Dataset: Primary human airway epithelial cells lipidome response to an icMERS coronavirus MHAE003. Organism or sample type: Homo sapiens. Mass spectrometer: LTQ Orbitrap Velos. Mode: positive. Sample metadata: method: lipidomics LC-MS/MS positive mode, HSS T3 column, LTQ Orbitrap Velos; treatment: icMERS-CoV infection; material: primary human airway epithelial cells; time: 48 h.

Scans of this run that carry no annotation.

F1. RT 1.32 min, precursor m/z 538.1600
Product m/z	Relative intensity
417.0340	83.3
416.0356	9.4
415.0353	11.0
361.0250	20.1
359.0263	8.6
346.9740	27.6
345.9778	8.7
344.9739	12.8
301.0584	100.0
300.0624	34.7
299.0612	96.6
283.0480	56.5
282.0505	26.9
281.0507	53.4
239.0946	8.1
223.0684	9.3
221.0838	11.1
169.0507	6.9
167.0551	27.6
151.0413	21.3
150.0437	8.5
149.0446	78.3

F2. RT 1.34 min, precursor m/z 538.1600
Product m/z	Relative intensity
521.2886	100.0
519.9896	4.5
505.2376	43.9
283.2000	11.0
282.2154	5.2
281.1861	7.5

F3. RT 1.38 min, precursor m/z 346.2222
Product m/z	Relative intensity
330.0257	12.9
329.2850	100.0
328.3123	84.7
317.3067	11.8
312.7066	7.5
305.1922	21.4
303.0236	9.5
300.1911	14.6
287.1882	28.5
286.2441	28.7
285.1695	7.1
283.2691	39.3
275.0399	26.8
269.2644	7.9
265.3226	13.1
260.0331	16.9
248.2187	8.4
247.1849	19.5
234.1981	38.0
214.1851	7.5
146.0925	7.6
99.0451	28.6

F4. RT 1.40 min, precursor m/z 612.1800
Product m/z	Relative intensity
420.9915	11.1
417.0343	12.0
402.9821	9.7
357.0670	100.0
356.0699	39.2
355.0694	60.2
346.9737	5.0
301.0586	14.9
300.0627	10.5
299.0609	17.8
287.0062	21.5
286.0098	10.5
285.0097	24.4
283.0477	7.4
281.0511	10.9
241.0921	7.9
239.0946	17.8
223.0803	13.6
222.0844	6.9
221.0838	25.7
167.0552	5.5
149.0446	19.7

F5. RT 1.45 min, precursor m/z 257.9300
Product m/z	Relative intensity
257.9312	100.0
214.9521	26.7
160.0265	32.2
136.9303	41.7
113.0595	21.1
112.9385	22.3
98.9753	49.0
98.9407	17.7

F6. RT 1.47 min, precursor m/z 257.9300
Product m/z	Relative intensity
239.3029	61.8
233.1363	5.2
229.2045	11.9
223.2768	32.6
216.9651	77.4
205.1419	8.1
202.7748	10.9
200.2581	18.8
199.1563	9.3
198.2082	23.7
197.2255	100.0
194.7913	11.8
183.2364	7.4
176.1376	8.0
168.8749	30.4
165.1739	11.6
155.0849	8.8
145.1714	4.6
131.1679	8.6
117.1156	8.6
103.0410	4.5
53.0754	5.8

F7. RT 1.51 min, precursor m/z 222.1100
Product m/z	Relative intensity
215.8017	15.3
205.1417	63.2
204.1488	100.0
199.1741	10.4
197.9478	4.3
176.8480	5.3
176.0017	23.3
173.1774	8.4
164.8938	38.8
164.1751	75.9
163.1796	23.0
161.1661	12.0
160.1167	17.9
150.1975	11.7
139.1807	49.2
137.0077	20.3
110.1222	11.7

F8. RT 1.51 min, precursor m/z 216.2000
Product m/z	Relative intensity
198.1848	100.0
195.9277	3.9
189.9437	4.1
189.0963	4.2
179.9989	4.6
108.0899	4.0
96.8573	3.7

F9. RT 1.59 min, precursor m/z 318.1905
Product m/z	Relative intensity
301.1014	100.0
300.0682	40.9
288.9037	13.2
283.2609	7.9
277.1130	11.4
276.1557	8.2
275.2543	7.7
273.9338	16.3
272.2120	9.6
267.3279	14.0
260.2870	12.0
259.0693	27.7
258.2354	15.4
255.2769	12.2
251.2985	7.9
243.2444	14.7
209.0516	17.8
169.1912	8.4
157.1465	37.1
127.1639	12.7
115.0695	34.2
99.0683	25.5

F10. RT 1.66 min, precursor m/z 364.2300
Product m/z	Relative intensity
348.1154	7.7
347.3146	39.5
346.3724	100.0
336.7497	6.9
323.0032	6.5
305.0032	23.2
303.0441	6.5
302.2466	8.1
301.2572	28.4
292.0145	6.6
285.1469	7.2
267.2028	14.2
266.2190	12.4
265.2627	29.7
251.2570	28.1
244.2129	11.7
241.1259	9.3
214.2148	6.4
201.2179	7.3
123.1452	9.4
115.0743	10.7
101.1062	9.9

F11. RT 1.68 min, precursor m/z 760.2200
Product m/z	Relative intensity
742.7831	43.3
742.1311	20.5
716.7086	30.5
715.4266	12.0
700.1622	21.1
620.2747	21.8
606.8174	12.8
575.6549	12.3
505.2193	96.7
504.2590	83.2
503.2887	100.0
431.3007	70.8
430.2850	30.2
429.3037	35.1
416.2051	15.4
355.2560	19.7
343.1221	12.8
283.1591	57.4
282.1817	75.0
281.1524	73.4
221.1105	11.1
184.0515	14.1

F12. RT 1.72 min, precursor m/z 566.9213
Product m/z	Relative intensity
549.8160	25.4
549.1326	100.0
536.0583	10.9
531.3867	20.2
526.0968	26.2
523.3104	6.6
521.9464	15.8
511.4985	7.9
510.1473	11.4
509.0672	26.0
507.1477	52.4
504.6960	11.1
503.9031	27.1
487.3167	7.1
469.4133	15.0
466.1458	8.0
452.4480	11.2
427.2103	9.7
393.4402	8.9
380.4553	6.7
291.2201	13.4
245.2997	6.7

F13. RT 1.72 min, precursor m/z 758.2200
Product m/z	Relative intensity
667.7964	5.7
617.9877	5.1
514.7006	4.7
475.0023	9.1
429.0870	17.6
418.9999	5.0
415.0352	50.9
359.0276	73.4
355.0686	40.0
344.9753	14.5
341.0170	35.2
299.0616	100.0
285.0083	15.3
281.0507	51.3
275.7467	4.9
239.0942	17.8
225.0426	26.3
221.0838	36.3
184.0738	11.1
177.0864	4.8
167.0550	19.6
149.0447	62.4

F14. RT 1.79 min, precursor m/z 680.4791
Product m/z	Relative intensity
671.7734	15.9
663.4867	57.2
662.5461	100.0
657.7847	21.7
653.8741	14.1
645.6942	17.9
644.8267	16.3
639.0878	11.5
635.3066	14.5
624.4516	53.4
621.0433	31.3
600.8071	27.5
583.4125	28.5
575.4658	12.8
565.5335	14.2
564.2252	14.6
559.4640	14.3
540.4713	21.9
536.3145	16.8
516.2153	10.8
495.5761	28.0
433.3962	11.4

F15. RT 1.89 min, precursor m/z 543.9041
Product m/z	Relative intensity
527.1867	91.7
526.3022	100.0
525.1608	39.6
509.4273	18.0
507.6012	23.3
501.8903	32.6
499.5258	35.6
494.9660	18.8
487.4670	14.9
486.5190	38.6
484.2136	38.3
481.4569	47.4
480.5877	35.7
463.4600	16.2
446.2838	14.4
445.4326	19.7
435.6658	15.8
422.0195	16.1
404.4125	18.5
359.3076	14.8
345.3893	15.6
327.2849	13.2

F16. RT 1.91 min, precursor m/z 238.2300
Product m/z	Relative intensity
208.2666	3.1
204.1981	2.4
197.8284	6.8
197.1326	75.6
193.1687	18.8
179.0266	17.4
178.0257	8.7
167.2115	13.4
161.9287	4.0
159.0837	3.5
155.1850	9.9
142.0247	3.3
139.1763	100.0
138.1843	87.0
126.9200	7.0
125.0177	5.3

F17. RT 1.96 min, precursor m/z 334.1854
Product m/z	Relative intensity
318.6575	19.3
306.3645	34.9
304.1178	20.1
293.0246	14.2
292.0375	40.2
289.2506	100.0
268.9171	38.4
249.8907	18.2
249.0842	14.4
246.1371	25.8
228.2402	17.5
215.2753	23.7
209.2528	15.9
198.2220	28.8
187.2162	15.9
185.1560	17.4
171.1052	27.5
152.8333	28.8
123.1647	48.0
115.1197	71.0
114.0479	31.0
99.0703	14.6

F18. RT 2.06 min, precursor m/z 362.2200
Product m/z	Relative intensity
346.2655	12.3
340.3836	14.1
334.1338	16.7
328.1300	44.2
327.3080	42.4
321.1231	30.7
319.1398	29.2
318.2180	44.8
316.8556	36.5
305.3728	22.8
303.1682	67.3
302.1169	100.0
296.2987	19.4
292.3166	13.8
267.2567	9.6
263.9303	14.7
259.2774	14.8
227.9202	16.9
217.9564	32.9
189.8669	11.2
172.9275	19.4
157.1837	11.6

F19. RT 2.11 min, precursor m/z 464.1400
Product m/z	Relative intensity
448.2321	3.0
447.1938	100.0
445.8539	17.8
435.0866	3.8
429.3301	4.8
428.7010	3.6
422.2518	2.6
420.7827	4.6
418.6899	9.6
406.3325	3.4
405.1548	5.1
404.2614	6.1
401.3485	13.3
390.3332	5.6
385.2863	2.5
383.2556	3.0
362.6900	5.7
351.3755	2.2
343.1682	3.6
267.2722	2.6
232.2776	2.2
172.0425	2.4

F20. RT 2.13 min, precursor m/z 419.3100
Product m/z	Relative intensity
402.3185	25.3
401.2281	100.0
377.0761	15.6
376.0356	10.8
375.2853	15.4
374.3806	17.9
363.3489	13.1
362.2146	10.9
360.1049	12.1
359.0433	66.1
357.2425	18.2
356.3185	6.3
345.3567	6.8
321.0883	19.7
317.2883	8.4
299.1095	11.6
297.3217	9.1
293.3263	30.4
275.2351	56.6
233.2638	6.1
167.1718	6.8
137.1084	9.2

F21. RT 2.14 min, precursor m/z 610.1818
Product m/z	Relative intensity
489.0542	2.8
418.9946	8.8
415.0355	9.9
400.9840	9.5
373.0793	2.5
355.0692	100.0
344.9757	5.3
299.0612	24.1
285.0092	28.8
281.0508	12.2
239.0945	15.6
221.0839	25.4
167.0552	5.5
149.0446	16.7

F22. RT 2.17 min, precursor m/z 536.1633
Product m/z	Relative intensity
503.1059	3.3
415.0355	45.3
359.0277	16.9
355.0680	2.5
344.9752	22.7
341.0172	6.3
326.9645	2.6
299.0611	100.0
281.0506	55.9
239.0943	6.5
225.0424	3.7
223.0630	10.2
221.0838	10.4
167.0551	17.2
149.0445	47.7

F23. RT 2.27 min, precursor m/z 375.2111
Product m/z	Relative intensity
359.2201	100.0
358.4125	79.7
348.0877	6.3
341.3431	22.6
335.0842	8.4
332.1970	10.0
331.3160	40.9
316.9627	15.2
316.1334	10.9
313.2874	47.6
302.3597	8.7
300.3553	6.0
299.2482	5.2
295.2742	8.1
266.2653	6.7
257.2614	5.0
246.3091	12.0
244.0583	7.6
210.2023	8.3
203.2602	5.0
153.1855	5.4
113.1127	5.1

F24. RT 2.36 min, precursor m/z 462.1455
Product m/z	Relative intensity
453.6808	3.6
446.4597	2.1
445.3701	100.0
444.6831	21.4
427.4543	2.5
417.4755	8.5
402.0208	4.8
399.3918	11.3
381.4366	3.1
341.1362	4.2
332.3784	2.7
169.2068	2.6
153.1500	2.2

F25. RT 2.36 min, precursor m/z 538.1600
Product m/z	Relative intensity
505.1030	7.6
417.0339	78.8
416.0354	12.3
415.0363	10.4
361.0247	23.3
346.9741	25.3
345.9746	10.2
344.9742	9.9
343.0154	7.9
301.0583	100.0
300.0620	40.1
299.0611	94.6
283.0476	54.4
282.0510	18.8
281.0506	45.0
239.0950	7.6
223.0642	11.1
221.0831	11.6
167.0552	26.7
151.0412	21.0
150.0430	9.9
149.0446	77.6

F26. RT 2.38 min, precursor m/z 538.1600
Product m/z	Relative intensity
521.2581	100.0
520.0063	5.9
505.2594	44.7
504.2476	2.1
283.1405	11.3
282.1585	5.0
281.1116	9.5

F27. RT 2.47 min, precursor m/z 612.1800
Product m/z	Relative intensity
420.9908	10.3
417.0342	13.6
402.9808	12.8
357.0666	100.0
356.0694	35.5
355.0692	60.9
301.0579	16.7
300.0622	10.6
299.0612	19.6
287.0060	26.9
286.0089	15.5
285.0090	28.2
283.0479	7.3
281.0500	9.8
241.0908	9.6
239.0943	23.3
223.0805	13.2
222.0834	8.7
221.0838	29.6
167.0553	10.3
149.0446	27.4
112.0504	7.3

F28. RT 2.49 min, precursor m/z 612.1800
Product m/z	Relative intensity
595.3553	7.1
594.3960	6.7
579.4103	10.4
568.2961	2.2
552.2380	3.4
549.6485	2.1
514.1601	2.6
450.2355	5.8
373.2369	8.2
372.2378	2.1
370.1584	2.3
357.2235	100.0
356.2022	38.5
355.1826	61.6
283.1718	4.0
282.2104	3.4
281.2068	2.9
269.3333	2.1
223.2215	2.2
221.2428	2.6

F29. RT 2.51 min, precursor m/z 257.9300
Product m/z	Relative intensity
257.9312	100.0
216.9619	38.8
214.9645	57.2
196.9514	36.2
183.1157	30.7
178.0386	93.7
173.1284	28.5
165.9585	25.0
136.9646	47.4
91.0998	28.6

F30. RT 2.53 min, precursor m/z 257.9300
Product m/z	Relative intensity
239.1669	100.0
228.2301	34.7
223.1151	86.4
217.8368	10.5
217.1857	34.7
216.2433	34.2
215.2529	19.7
212.9745	79.5
211.8811	26.9
210.7533	5.3
201.1680	20.4
185.2164	14.6
174.0622	45.8
173.1767	10.8
165.9081	5.3
144.0258	20.1
143.1061	21.5
125.0873	26.8
108.9962	11.5
107.9260	23.4

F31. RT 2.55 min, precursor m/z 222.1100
Product m/z	Relative intensity
205.2584	100.0
199.0824	12.3
186.9961	21.0
180.8602	59.3
179.0097	66.7
163.1506	49.2
143.9260	15.5
135.0563	35.2
119.9880	29.9
106.0882	63.6
98.9482	34.0

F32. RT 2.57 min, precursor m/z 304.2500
Product m/z	Relative intensity
289.2871	11.1
287.3223	86.7
286.3145	100.0
280.6913	4.1
280.0078	4.2
269.2562	44.0
263.1043	27.2
259.3004	19.6
241.2357	28.4
228.2504	4.2
215.0261	7.6
200.2251	9.9
127.0636	19.8

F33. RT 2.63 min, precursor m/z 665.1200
Product m/z	Relative intensity
648.5656	2.5
647.5267	7.7
609.5929	32.4
608.6182	77.5
607.6490	10.5
567.2210	2.9
552.6104	8.4
551.3984	2.7
544.4697	2.4
543.2333	100.0
542.2045	37.8
525.2272	61.1
524.2350	29.4

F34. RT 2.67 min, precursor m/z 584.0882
Product m/z	Relative intensity
575.9523	100.0
568.1279	17.1
567.4599	60.4
566.4754	66.3
565.4944	28.5
552.4749	9.1
549.5587	8.5
540.6447	7.6
539.4570	24.9
538.5032	7.1
527.3856	16.9
526.4790	7.6
524.1921	10.0
521.5625	7.5
507.6743	6.9
504.5257	10.4
486.3418	10.6
466.8262	7.4
454.2046	8.7
437.3678	7.5
346.3301	7.1
261.3218	9.0

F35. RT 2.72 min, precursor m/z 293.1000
Product m/z	Relative intensity
276.1394	12.4
275.2740	100.0
265.3335	7.0
261.2935	5.8
259.0713	5.2
257.0647	6.0
251.3093	10.0
237.2840	10.2
235.1452	6.3
234.2148	2.9
233.2897	6.9
229.1004	5.9
218.1459	2.4
211.9758	2.9
209.2332	5.7
199.1597	4.3
185.1561	6.3
171.1422	2.6
160.0712	35.8
152.1490	2.4
149.1855	3.2
147.0954	8.5

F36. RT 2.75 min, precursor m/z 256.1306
Product m/z	Relative intensity
256.1307	24.1
174.1487	100.0
156.1382	11.9
98.0964	2.1

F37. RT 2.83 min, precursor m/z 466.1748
Product m/z	Relative intensity
466.1806	4.2
434.3483	3.2
410.1194	25.7
409.1168	22.9
403.2419	4.0
393.0858	100.0
353.9450	3.2
353.0532	3.9
337.0234	55.4
292.2033	5.9
231.0795	4.9
203.1012	3.6
197.0564	3.1
196.0883	3.5
180.0500	14.5
179.0465	73.0
175.0150	12.2
161.0361	11.5
160.0411	3.0
149.0363	8.7
134.1389	3.0
106.9080	3.5

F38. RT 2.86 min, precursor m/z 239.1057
Product m/z	Relative intensity
212.0098	7.4
207.1805	67.2
197.1212	30.3
193.8559	9.8
193.1938	86.7
181.2007	5.8
177.1818	100.0
153.0441	8.4
151.1578	48.6
143.1257	9.2
137.0785	11.2
133.9406	19.5
132.1278	16.8
121.1445	26.0
114.0202	6.1
109.1245	10.9

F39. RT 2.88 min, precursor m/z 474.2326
Product m/z	Relative intensity
465.9242	12.9
465.1871	3.1
457.4038	35.4
456.4138	12.6
455.3840	3.6
439.3759	5.1
429.4477	8.4
417.3273	2.2
411.3787	4.0
342.2853	8.2
299.2263	2.2
298.2958	8.8
260.2407	100.0
242.2899	3.0
239.1761	3.0
236.2046	8.8
220.1650	2.7
216.7895	9.8
216.1664	95.4
176.1985	2.2
159.1259	3.7
123.1400	7.4

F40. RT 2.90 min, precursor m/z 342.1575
Product m/z	Relative intensity
325.3012	100.0
323.6862	4.2
310.3607	3.3
306.3143	2.1
297.3269	13.3
279.3348	3.7
260.2423	2.0
256.2717	2.4
240.2636	2.1
213.0896	21.8

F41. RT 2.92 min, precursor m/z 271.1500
Product m/z	Relative intensity
254.1462	5.5
253.3083	51.6
252.3026	8.8
225.9519	11.7
225.2232	100.0
215.1369	7.5
211.0962	8.4
197.9538	3.1
197.1962	20.8
195.2518	3.5
169.1942	8.4
165.2031	2.2
158.1873	4.5
153.1405	9.5
141.1180	6.1
123.1505	2.8

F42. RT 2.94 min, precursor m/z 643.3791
Product m/z	Relative intensity
634.8085	15.6
631.8959	3.8
626.5193	21.0
625.4878	34.2
611.5986	5.8
608.6954	5.9
607.9510	3.5
599.5857	4.0
587.4574	4.8
583.4680	3.4
543.5373	40.4
542.5381	3.2
503.5598	4.3
468.4305	3.3
467.5616	48.2
460.3821	35.0
385.4548	67.7
343.4041	4.6
342.3543	100.0
309.3070	12.9
302.3555	15.5
260.2284	43.7

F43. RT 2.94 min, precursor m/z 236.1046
Product m/z	Relative intensity
236.1043	100.0
219.1016	24.7
218.1165	1.0
218.0925	0.8
207.0799	0.5
190.0632	0.6
178.0625	23.2
177.0546	1.4
154.1224	5.4
150.0313	1.6
112.0757	0.7
106.0367	1.3
105.0334	12.1
97.0885	16.0

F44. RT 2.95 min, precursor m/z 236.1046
Product m/z	Relative intensity
220.0098	6.9
219.2350	100.0
194.1889	3.9
154.1279	18.7

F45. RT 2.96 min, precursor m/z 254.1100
Product m/z	Relative intensity
196.0730	21.5
156.1381	100.0
138.1274	2.3
98.0964	25.2

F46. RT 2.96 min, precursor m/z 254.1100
Product m/z	Relative intensity
237.2134	9.8
236.2718	38.2
235.2819	6.7
209.2340	2.9
196.8077	5.8
196.1350	26.4
180.1930	2.8
156.8982	5.0
156.1779	100.0

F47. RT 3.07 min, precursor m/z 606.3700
Product m/z	Relative intensity
598.0565	79.4
589.5212	100.0
588.5663	11.5
571.4753	5.7
267.3190	3.5
265.3219	11.4
247.3039	2.0

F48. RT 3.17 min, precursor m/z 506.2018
Product m/z	Relative intensity
498.0639	4.7
497.4594	2.1
489.3966	13.4
488.3208	10.2
471.4699	3.7
268.2913	100.0

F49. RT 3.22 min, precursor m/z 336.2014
Product m/z	Relative intensity
319.3249	53.5
318.3403	96.0
304.1290	4.5
302.1860	7.3
301.2984	33.1
291.2623	7.4
290.3192	4.5
283.3009	7.3
273.3397	6.6
262.3174	7.3
261.2785	5.1
251.2843	90.1
201.2018	29.1
169.8420	14.0
169.1305	100.0
155.1568	14.2
138.9609	23.2
131.0650	6.2
125.1073	5.0
123.1315	22.9
115.0857	12.9
101.0936	37.4

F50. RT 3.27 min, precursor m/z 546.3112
Product m/z	Relative intensity
538.0087	13.9
537.2794	25.2
529.4902	36.2
528.5029	49.8
527.5739	9.0
523.2768	4.9
514.3810	5.7
511.5354	12.5
510.5896	4.3
502.2447	7.9
501.4622	64.7
500.4810	100.0
499.4904	13.5
488.5732	4.0
487.5731	6.9
483.5063	9.1
479.3932	16.6
477.5082	5.9
459.4058	4.1
443.4204	4.3
425.3438	4.4
123.0301	5.5

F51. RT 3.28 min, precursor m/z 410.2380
Product m/z	Relative intensity
393.3209	19.4
392.3717	100.0
391.4501	20.8
378.3173	19.1
377.3323	29.6
375.3248	20.7
365.3974	9.9
352.2916	8.8
351.3017	10.4
350.2950	10.2
347.3180	9.4
328.3195	14.1
295.3495	8.0
271.3389	10.0
227.2004	22.4
171.2236	9.4
165.0487	8.4
125.0893	11.7
123.1129	17.4
115.0978	10.4
99.0636	11.2
97.1258	14.1

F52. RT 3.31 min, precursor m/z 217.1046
Product m/z	Relative intensity
200.1978	45.8
175.1100	19.6
173.1813	15.1
143.1101	12.5
134.9943	48.7
113.8729	16.1
113.1263	100.0
111.0988	14.3
55.0501	8.1

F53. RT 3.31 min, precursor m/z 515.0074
Product m/z	Relative intensity
268.9984	60.6
186.9952	100.0
104.9923	39.5

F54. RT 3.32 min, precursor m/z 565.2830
Product m/z	Relative intensity
556.8898	2.5
549.6416	3.0
548.4771	100.0
547.4546	81.3
515.9128	2.2
505.3993	6.0
495.3271	2.6
491.4191	4.2
484.4827	2.1
483.1936	11.8
477.3758	6.7
435.3785	2.6
433.3979	2.9
401.2394	8.8
400.2693	3.7
339.3007	3.4

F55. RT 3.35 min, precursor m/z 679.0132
Product m/z	Relative intensity
268.9981	100.0
186.9951	41.6
104.9920	10.1

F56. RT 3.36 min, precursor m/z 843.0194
Product m/z	Relative intensity
834.8427	2.7
827.1188	2.8
825.6573	2.4
783.3942	6.2
761.3571	49.3
760.7092	7.4
745.2977	6.5
680.6261	2.1
679.2213	100.0
678.1893	3.4
677.4119	3.5
652.1162	2.3
627.5247	2.8
597.1949	6.6
595.5535	2.0
515.8853	2.4
515.2825	19.2
514.2576	2.8
433.1306	3.5
235.2306	3.0

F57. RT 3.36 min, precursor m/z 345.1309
Product m/z	Relative intensity
345.1295	100.0
315.0835	2.7
290.6975	1.4
285.1676	1.7
271.1478	3.8
271.0939	58.2
262.9810	3.8
213.1086	5.2
213.0519	37.5
199.0367	8.1
197.0783	7.8
181.0231	3.0
180.8937	4.1
179.0679	1.8
168.9164	1.3
155.0674	2.1
153.0314	1.8
137.0567	5.0
135.0576	1.4
123.0414	6.7
106.9105	1.6
104.9922	14.4

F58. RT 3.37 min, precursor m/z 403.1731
Product m/z	Relative intensity
403.1714	100.0
373.1248	2.1
329.1348	14.3
271.0939	48.0
255.1196	4.3
213.0521	2.4
211.0934	2.1
211.0723	2.8
199.0364	12.2
197.0779	5.1
197.0572	5.6
195.0988	2.0
195.0780	2.2
183.0624	2.1
181.0835	2.3
154.0387	3.1
137.0571	3.6
123.0413	4.9

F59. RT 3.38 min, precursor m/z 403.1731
Product m/z	Relative intensity
385.4650	2.5
373.3950	3.7
371.3521	3.1
345.2832	4.0
343.3193	3.9
330.2595	2.5
329.3089	55.2
328.6789	2.4
321.2350	3.8
313.2985	2.3
311.3475	2.4
272.1263	7.6
271.2276	100.0
269.2404	4.4
255.2385	8.3
213.2237	5.1
211.1570	9.9
199.1195	16.6
197.1640	13.2
195.2112	5.6
137.1443	3.8
123.0090	2.7

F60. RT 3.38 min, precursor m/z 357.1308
Product m/z	Relative intensity
357.1299	100.0
327.0849	1.5
325.1023	1.2
283.0940	23.1
275.1237	1.0
275.0668	1.9
269.1351	2.0
269.0789	1.2
265.1019	1.0
225.0519	16.4
223.0956	0.8
223.0727	2.4
217.0804	1.0
209.0780	6.7
199.0363	5.2
197.0775	2.7
197.0572	2.3
193.0056	0.8
191.0411	1.0
137.0569	3.0
128.9537	1.0
123.0413	2.2
